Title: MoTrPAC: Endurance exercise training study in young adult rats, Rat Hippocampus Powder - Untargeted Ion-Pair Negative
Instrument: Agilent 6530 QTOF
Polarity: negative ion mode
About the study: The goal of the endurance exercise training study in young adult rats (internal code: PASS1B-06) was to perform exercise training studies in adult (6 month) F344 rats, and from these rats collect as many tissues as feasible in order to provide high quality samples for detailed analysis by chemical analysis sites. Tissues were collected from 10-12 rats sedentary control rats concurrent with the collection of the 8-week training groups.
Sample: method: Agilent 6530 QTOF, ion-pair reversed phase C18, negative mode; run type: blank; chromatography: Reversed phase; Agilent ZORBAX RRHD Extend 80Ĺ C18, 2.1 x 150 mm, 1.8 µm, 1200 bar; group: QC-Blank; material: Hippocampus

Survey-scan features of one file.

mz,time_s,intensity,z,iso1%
460.156,791,9.8e2,-,-
756.041,791,9.2e2,-,-
706.037,791,8.7e2,-,-
503.021,791,8.7e2,-,-
1005.037,791,7.3e2,-,-
564.036,791,6.2e2,-,-
885.043,792,1.7e3,-,-
751.048,792,1.5e3,-,-
831.038,792,1.4e3,-,-
743.048,792,1.4e3,-,-
642.036,792,1.0e3,-,-
377.191,792,9.9e2,-,-
700.034,792,8.9e2,-,-
804.039,792,8.5e2,-,-
670.051,792,8.3e2,-,-
750.060,792,7.8e2,-,-
519.023,792,7.4e2,-,-
931.049,792,7.2e2,-,-
727.043,793,1.7e3,-,-
789.051,793,1.5e3,-,-
653.039,793,1.4e3,-,-
561.024,793,1.1e3,-,-
947.053,793,1.0e3,-,-
724.047,793,8.7e2,-,-
766.037,793,6.9e2,-,-
989.049,793,6.5e2,-,-
813.043,794,1.4e3,-,-
585.029,794,1.4e3,-,-
555.014,794,1.4e3,-,-
897.049,794,1.3e3,-,-
676.041,794,1.0e3,-,-
772.043,794,8.9e2,-,-
882.049,794,8.1e2,-,-
975.039,794,7.9e2,-,-
1003.999,794,7.1e2,-,-
705.051,795,1.7e3,-,-
867.036,795,1.4e3,-,-
603.029,795,1.4e3,-,-
913.053,795,1.2e3,-,-
513.996,795,1.1e3,-,-
573.024,795,1.0e3,-,-
702.057,795,1.0e3,-,-
650.032,795,9.6e2,-,-
780.033,795,8.1e2,-,-
467.287,795,7.6e2,-,-
395.149,795,7.1e2,-,-
1003.057,795,6.6e2,-,-
795.036,796,1.7e3,-,-
839.040,796,1.6e3,-,-
899.037,796,1.2e3,-,-
736.042,796,1.1e3,-,-
770.041,796,1.1e3,-,-
971.058,796,8.0e2,-,-
880.038,796,7.5e2,-,-
636.015,797,1.6e3,-,-
712.041,797,1.5e3,-,-
565.032,797,1.2e3,-,-
644.022,797,1.0e3,-,-
529.014,797,9.4e2,-,-
685.045,798,1.7e3,-,-
607.037,798,1.6e3,-,-
112.986,798,1.5e3,-,-
931.047,798,1.4e3,-,-
949.053,798,1.2e3,-,-
515.014,798,1.1e3,-,-
674.037,798,1.1e3,-,-
658.041,799,1.4e3,-,-
829.040,799,1.3e3,-,-
567.023,799,1.2e3,-,-
862.052,799,1.1e3,-,-
748.053,799,1.1e3,-,-
531.031,799,1.1e3,-,-
660.040,799,9.7e2,-,-
578.032,799,7.9e2,-,-
995.074,799,7.6e2,-,-
631.036,800,1.7e3,-,-
551.032,800,1.7e3,-,-
674.049,800,1.6e3,-,-
863.045,800,1.5e3,-,-
646.031,800,1.5e3,-,-
623.039,800,1.4e3,-,-
903.039,800,1.4e3,-,-
635.044,800,1.4e3,-,-
935.066,800,1.4e3,-,-
857.048,800,1.3e3,-,-
740.051,800,1.2e3,-,-
872.053,800,1.1e3,-,-
545.027,800,1.1e3,-,-
965.064,800,9.9e2,-,-
533.032,800,9.5e2,-,-
860.072,800,9.2e2,-,-
832.056,800,8.8e2,-,-
604.024,800,7.8e2,-,-
987.054,800,7.6e2,-,-
787.042,801,1.7e3,-,-
943.071,801,1.4e3,-,-
927.051,801,1.3e3,-,-
824.049,801,1.2e3,-,-
589.034,801,1.2e3,-,-
632.031,801,1.0e3,-,-
626.035,801,1.0e3,-,-
969.056,801,9.1e2,-,-
553.017,801,8.8e2,-,-
391.289,801,6.5e2,-,-
617.030,802,1.7e3,-,-
579.023,802,1.6e3,-,-
913.052,802,1.4e3,-,-
933.052,802,1.4e3,-,-
899.061,802,1.2e3,-,-
700.048,802,1.2e3,-,-
804.052,802,1.2e3,-,-
752.040,802,1.1e3,-,-
961.044,802,1.1e3,-,-
967.053,802,1.0e3,-,-
814.036,802,9.7e2,-,-
993.050,802,7.9e2,-,-
599.022,803,1.6e3,1,54
549.022,803,1.4e3,-,-
614.028,803,1.4e3,-,-
649.039,803,1.3e3,-,-
778.048,803,1.3e3,-,-
939.053,803,1.3e3,-,-
704.043,803,1.3e3,-,-
557.017,803,1.1e3,-,-
531.025,803,1.1e3,-,-
652.038,803,1.0e3,-,-
622.037,803,8.8e2,-,-
612.041,803,7.8e2,-,-
877.056,804,1.7e3,-,-
742.052,804,1.7e3,-,-
768.043,804,1.6e3,-,-
583.027,804,1.5e3,-,-
563.025,804,1.4e3,-,-
559.028,804,1.2e3,-,-
571.024,804,1.2e3,-,-
644.040,804,1.1e3,-,-
598.031,804,1.1e3,-,-
654.041,804,1.0e3,-,-
606.032,804,8.7e2,-,-
616.042,804,8.6e2,-,-
513.019,804,7.8e2,-,-
1005.078,804,7.2e2,-,-
857.040,805,1.7e3,-,-
585.023,805,1.6e3,-,-
641.042,805,1.6e3,-,-
810.037,805,1.4e3,-,-
591.035,805,1.3e3,-,-
630.035,805,1.2e3,-,-
924.057,805,8.6e2,-,-
1013.048,805,6.9e2,-,-
716.044,806,1.7e3,-,-
597.031,806,1.7e3,-,-
629.041,806,1.6e3,-,-
611.025,806,1.6e3,-,-
917.049,806,1.6e3,-,-
905.063,806,1.6e3,-,-
581.023,806,1.5e3,-,-
808.056,806,1.3e3,-,-
577.028,806,1.2e3,-,-
756.040,806,1.1e3,-,-
618.039,806,1.1e3,-,-
1040.038,806,1.1e3,-,-
141.017,806,9.2e2,-,-
977.056,806,9.2e2,-,-
890.053,806,7.5e2,-,-
690.048,807,1.7e3,-,-
899.049,807,1.6e3,-,-
897.050,807,1.5e3,-,-
696.032,807,1.4e3,-,-
561.022,807,1.3e3,-,-
704.032,807,1.3e3,-,-
925.059,807,1.3e3,-,-
941.072,807,1.3e3,-,-
594.035,807,1.2e3,-,-
854.056,807,1.2e3,-,-
796.050,807,1.2e3,-,-
680.040,807,1.1e3,-,-
505.014,807,7.7e2,-,-
926.081,807,7.1e2,-,-
699.039,808,1.8e3,-,-
887.052,808,1.6e3,-,-
690.038,808,1.6e3,-,-
923.058,808,1.6e3,-,-
387.026,808,1.5e3,-,-
599.011,808,1.3e3,-,-
866.064,808,1.2e3,-,-
613.027,809,1.7e3,-,-
607.032,809,1.5e3,-,-
720.043,809,1.4e3,-,-
915.074,809,1.3e3,-,-
910.062,809,1.3e3,-,-
820.043,809,1.2e3,-,-
945.062,809,1.2e3,-,-
846.050,809,1.2e3,-,-
537.023,809,1.1e3,-,-
957.063,809,1.0e3,-,-
920.046,809,8.5e2,-,-
521.009,809,7.5e2,-,-
623.025,810,1.7e3,-,-
648.036,810,1.6e3,-,-
